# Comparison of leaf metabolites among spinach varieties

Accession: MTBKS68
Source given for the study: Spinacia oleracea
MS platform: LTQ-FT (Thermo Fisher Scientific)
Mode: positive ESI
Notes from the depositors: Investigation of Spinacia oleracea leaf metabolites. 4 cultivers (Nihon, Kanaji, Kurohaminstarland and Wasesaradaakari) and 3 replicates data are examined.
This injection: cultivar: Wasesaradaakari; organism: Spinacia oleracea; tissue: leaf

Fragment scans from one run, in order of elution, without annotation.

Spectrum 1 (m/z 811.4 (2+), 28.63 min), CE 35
736.8 100
680.2 63
737.5 39
788.4 28
1165.5 20
666.2 17
681.0 15
722.8 13
728.1 12
793.6 12
1222.6 10
1164.6 9
1066.5 9
666.9 6
1166.6 6
1065.7 5
723.4 5
995.5 4
1221.7 3
1223.6 3
1359.6 3
994.4 3
1067.5 3
308.2 2
794.4 2
538.3 2
779.7 2
657.5 2
456.2 2
780.7 2
1137.7 1
421.2 1
728.8 1
439.1 1
996.3 1
802.5 1

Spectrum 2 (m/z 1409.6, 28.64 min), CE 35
1291.8 100
783.3 14

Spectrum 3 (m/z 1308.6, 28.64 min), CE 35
922.8 100
1034.2 97
786.4 35

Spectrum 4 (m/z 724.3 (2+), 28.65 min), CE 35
658.2 100
570.2 82
1315.3 78
849.2 59
592.3 55
689.8 24
473.1 21
1259.1 18
634.9 17
407.1 17
702.2 16
839.4 14
539.3 13
466.9 12
334.3 11
525.2 11
548.1 10
319.2 10
564.5 9
1007.2 9
519.2 9
553.5 9
1019.2 8
495.4 7
317.3 7
699.5 7
278.9 6
644.1 6
599.0 6
460.2 6
328.2 5
813.2 5
303.3 5
667.5 5
562.6 5
1007.9 5

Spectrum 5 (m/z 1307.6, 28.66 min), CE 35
1281.6 100
760.4 26

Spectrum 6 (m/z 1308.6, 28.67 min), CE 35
1053.2 100
1250.1 96
1229.5 14
1146.2 12

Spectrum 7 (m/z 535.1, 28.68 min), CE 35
359.1 100
345.1 51

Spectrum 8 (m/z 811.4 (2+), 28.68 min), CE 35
736.9 100
680.2 42
788.3 15
1165.5 14
681.0 13
666.5 10
722.8 10
793.5 8
665.8 6
788.9 6
1222.5 5
1066.4 5
1164.5 5
727.9 4
1223.5 4
995.5 3
1166.6 3
723.5 3
1221.5 3
1065.4 3
802.0 2
794.6 2
1067.5 2
456.0 2
308.2 2
994.4 1
671.6 1
439.2 1
996.5 1
626.4 1
1359.7 1
728.7 1
538.4 1

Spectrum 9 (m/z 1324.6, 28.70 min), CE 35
1222.5 100
789.4 66
1128.7 61
1099.2 38
643.1 23
992.0 10

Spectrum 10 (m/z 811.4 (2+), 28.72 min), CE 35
736.9 100
680.2 41
788.5 24
1165.5 17
666.2 14
680.9 13
722.8 10
1222.6 8
793.7 7
1164.5 6
728.0 6
1066.5 6
1065.5 5
1166.5 4
667.1 4
737.9 4
1223.6 4
802.1 4
995.5 3
794.5 3
308.3 3
793.1 3
1221.7 3
994.4 3
1067.4 2
1359.7 2
456.2 2
611.7 2
538.4 2
439.1 2
556.2 1
723.6 1
728.9 1
1182.6 1
780.2 1
555.3 1

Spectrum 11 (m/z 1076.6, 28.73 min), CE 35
734.3 100
782.5 92
794.6 53

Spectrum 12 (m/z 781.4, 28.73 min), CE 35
698.5 100
688.8 84
686.0 75
596.1 65
734.6 56
605.0 50
683.2 33
719.7 31
763.2 28
512.0 27
649.2 26
716.8 20
289.1 14
509.3 11
